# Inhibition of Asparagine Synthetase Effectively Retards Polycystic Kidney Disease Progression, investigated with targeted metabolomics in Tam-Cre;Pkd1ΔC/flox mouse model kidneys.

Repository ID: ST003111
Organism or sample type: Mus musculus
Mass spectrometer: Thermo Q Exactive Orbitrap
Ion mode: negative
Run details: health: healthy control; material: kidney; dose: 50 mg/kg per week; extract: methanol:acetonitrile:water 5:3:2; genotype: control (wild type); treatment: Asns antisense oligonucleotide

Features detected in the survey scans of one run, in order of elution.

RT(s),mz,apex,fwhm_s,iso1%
108,329.172,1.8e5,1,-
108,539.250,1.7e5,1,-
108,427.198,1.3e5,3,-
108,287.187,1.3e5,2,-
108,359.207,1.3e5,2,-
108,244.155,1.3e5,2,-
108,459.224,1.2e5,2,-
108,327.181,1.2e5,3,-
108,403.161,1.2e5,3,-
108,439.234,1.1e5,3,-
108,425.218,1.1e5,3,-
108,307.086,1.0e5,1,-
108,582.274,7.3e4,2,-
108,261.080,8.7e5,1,-
108,313.177,8.4e5,2,-
108,236.096,6.3e5,1,-
108,214.145,5.5e5,1,-
108,234.064,4.3e5,1,-
108,364.180,3.4e5,3,-
108,227.129,3.0e5,4,-
108,597.186,2.9e5,1,-
108,429.177,2.9e5,2,-
108,329.118,2.5e5,1,-
108,380.992,2.5e5,1,-
108,635.350,2.3e5,1,-
108,388.180,2.2e5,2,-
108,354.101,2.1e5,1,-
108,292.123,1.9e5,2,-
108,213.113,1.8e5,3,-
108,563.264,1.6e5,1,-
108,475.211,1.6e5,1,-
108,343.213,1.1e5,4,-
108,443.193,1.1e5,4,-
108,427.234,1.1e5,3,-
108,144.923,1.0e5,5,-
108,417.177,1.0e5,4,-
108,419.229,1.0e5,3,-
108,233.122,1.0e5,2,-
108,457.209,9.8e4,1,-
108,179.071,9.7e4,8,-
108,397.223,9.2e4,3,-
108,243.033,8.7e4,2,-
109,613.181,5.8e5,1,-
109,313.075,4.1e5,1,-
109,362.164,3.9e5,2,-
109,247.072,3.5e5,1,-
109,417.213,3.2e5,3,-
109,257.139,2.8e5,2,-
109,683.223,2.8e5,1,-
109,483.152,2.7e5,2,-
109,207.070,2.7e5,1,-
109,401.218,2.7e5,3,-
109,641.212,2.5e5,1,-
109,679.376,2.4e5,1,-
109,316.152,1.9e5,1,-
109,242.070,1.9e5,1,-
109,100.934,1.9e5,7,-
109,390.196,1.8e5,1,-
109,693.391,1.7e5,1,-
109,607.290,1.5e5,1,-
109,343.176,1.5e5,4,-
109,375.202,1.5e5,2,-
109,211.098,1.3e5,1,-
109,434.222,7.3e4,1,-
109,346.169,6.1e5,2,-
109,383.026,3.4e5,1,-
109,269.140,2.4e5,3,-
109,409.223,2.2e5,1,-
109,769.259,1.9e5,1,-
109,319.176,1.4e5,1,-
109,341.197,1.3e5,8,-
109,423.204,9.9e4,2,-
109,699.217,4.1e5,1,28
109,185.118,3.9e5,4,-
109,380.974,3.7e5,1,-
109,403.189,3.5e5,1,-
109,281.143,3.1e5,1,-
109,173.118,2.8e5,3,-
109,426.196,2.5e5,1,-
109,218.122,2.3e5,1,23
109,329.191,2.1e5,1,-
109,299.186,2.0e5,4,-
109,226.145,1.7e5,2,-
109,511.183,1.7e5,1,-
109,423.239,1.6e5,1,-
109,265.148,1.6e5,1,-
109,223.145,1.4e5,3,-
109,410.985,1.3e5,1,-
109,323.154,1.0e5,2,-
109,496.274,9.8e4,2,-
109,392.211,7.7e4,1,-
109,267.124,7.3e4,4,-
110,301.166,5.4e5,2,-
110,379.140,5.1e5,1,29
110,433.114,5.0e5,1,28
110,285.126,3.7e5,1,-
110,115.076,3.3e5,1,-
110,273.044,2.6e5,1,-
110,785.254,2.4e5,1,-
110,270.171,2.3e5,3,-
